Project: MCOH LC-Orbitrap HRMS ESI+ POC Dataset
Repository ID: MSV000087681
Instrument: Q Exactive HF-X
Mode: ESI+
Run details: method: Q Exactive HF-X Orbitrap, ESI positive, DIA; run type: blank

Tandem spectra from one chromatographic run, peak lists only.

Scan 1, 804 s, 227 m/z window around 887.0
128.954   100
305.170   38
878.402   30
155.070   25
112.896   23
144.928   21
210.149   21
96.925   20
147.003   20
164.921   19
80.955   15
209.165   14
879.406   13
321.144   13
89.066   11
100.116   11
162.977   10
114.893   10

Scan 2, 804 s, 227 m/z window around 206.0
100.116   100
55.055   23
121.028   23
91.059   16
65.039   16
95.053   12
98.988   11
83.093   11
105.035   9
79.059   8
81.077   8
95.090   8
105.071   8
67.054   7
73.047   7
59.061   7
103.041   7
61.011   7

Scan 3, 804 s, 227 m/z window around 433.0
55.055   100
100.116   88
98.988   36
327.078   33
83.093   29
210.149   23
182.154   17
111.044   14
82.073   13
83.057   12
223.064   11
227.175   11
100.079   11
343.307   10
152.062   9
213.178   7
91.059   6
95.053   6

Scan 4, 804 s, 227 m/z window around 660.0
100.116   100
182.154   49
210.149   32
209.165   20
83.093   15
128.071   12
111.044   12
55.055   11
139.087   7
101.118   7
100.079   6
140.071   6
183.157   5
226.191   5
128.954   5
211.152   5
110.060   4
112.076   3

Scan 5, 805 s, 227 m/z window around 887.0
128.954   100
878.402   81
155.070   42
879.405   35
305.170   28
112.896   23
147.003   22
210.149   20
144.928   20
96.925   20
164.921   19
80.955   15
209.165   14
103.016   12
87.050   11
880.409   11
883.356   11
89.066   11

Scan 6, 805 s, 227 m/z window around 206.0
100.116   100
121.029   24
55.055   21
73.047   17
65.039   16
61.011   16
75.028   15
151.024   14
105.035   14
91.059   14
98.988   13
95.054   13
169.035   12
83.093   11
91.063   10
67.054   9
196.975   9
81.077   9

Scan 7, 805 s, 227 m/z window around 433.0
55.055   100
100.116   89
98.988   32
83.093   29
223.064   27
210.149   23
327.078   20
182.154   19
111.044   14
82.073   14
83.057   12
227.176   11
100.079   10
343.307   10
225.043   9
299.062   7
57.070   7
73.047   7

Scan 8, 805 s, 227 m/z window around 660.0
100.115   100
182.154   50
210.149   35
209.165   21
83.093   14
111.044   12
128.071   12
55.055   11
139.087   7
101.118   7
183.157   6
100.079   6
140.071   6
226.191   5
128.953   5
211.152   4
110.060   4
112.076   4

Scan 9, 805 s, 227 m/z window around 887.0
878.402   100
128.954   69
155.070   45
879.406   45
144.928   15
880.409   14
112.896   14
883.358   14
210.149   13
96.925   13
164.921   13
147.003   13
305.170   12
281.100   10
87.050   10
80.955   9
209.165   9
70.037   9

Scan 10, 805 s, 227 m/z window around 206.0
100.116   100
73.047   34
61.011   33
75.028   30
151.024   28
169.035   27
91.063   24
55.055   21
105.035   21
93.041   18
121.029   17
196.975   17
153.003   16
171.014   15
91.059   15
95.053   15
83.093   12
65.039   12

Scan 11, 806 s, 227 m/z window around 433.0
55.055   100
100.116   96
223.064   59
98.988   36
83.093   30
210.149   25
182.154   21
225.043   20
299.062   18
111.044   16
82.073   13
209.012   13
100.079   13
327.078   13
73.047   12
83.057   11
227.175   11
301.059   11

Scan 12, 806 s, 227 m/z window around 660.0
100.115   100
182.154   48
210.149   33
209.165   21
83.093   14
111.044   12
128.071   12
55.055   11
139.087   7
101.118   7
140.071   6
100.079   6
226.191   6
183.157   6
128.953   5
211.153   4
110.060   4
112.076   3
